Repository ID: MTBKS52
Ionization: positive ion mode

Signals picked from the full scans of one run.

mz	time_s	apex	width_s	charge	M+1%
580.546	949	7.6e1	9	-	-
534.462	949	4.8e1	11	-	-
338.331	949	3.1e1	10	-	-
506.437	949	2.8e1	9	-	-
535.475	949	2.7e1	3	-	-
523.464	949	2.4e1	5	-	-
631.539	949	2.1e1	4	-	-
643.553	949	1.9e1	10	-	-
928.170	949	1.6e1	5	-	-
540.514	949	7.1e1	17	-	-
588.509	949	5.9e1	20	-	-
510.471	949	4.9e1	6	-	-
140.997	949	4.7e1	9	-	-
637.596	949	3.9e1	12	-	-
658.573	949	3.8e1	6	-	-
496.458	949	3.5e1	8	-	-
652.623	949	3.1e1	5	-	-
136.023	949	1.6e1	5	-	-
615.358	949	1.5e1	5	-	-
552.519	950	7.5e1	3	-	-
674.613	950	3.7e1	3	-	-
551.499	950	3.3e1	9	-	-
603.525	950	2.9e1	6	-	-
101.512	950	2.6e1	9	-	-
453.760	950	2.5e1	9	-	-
673.601	950	2.4e1	5	-	-
527.509	950	2.1e1	6	-	-
675.596	950	1.6e1	4	-	-
522.472	950	4.9e1	14	-	-
607.555	950	3.4e1	8	-	-
595.571	950	3.0e1	5	-	-
633.570	950	2.7e1	6	-	-
626.510	950	1.5e1	6	-	-
167.983	950	1.4e1	3	-	-
590.524	951	8.0e1	20	-	-
630.543	951	4.3e1	7	-	-
532.446	951	3.6e1	5	-	-
687.608	951	1.7e1	5	-	-
507.435	951	1.5e1	5	-	-
604.542	951	7.1e1	8	-	-
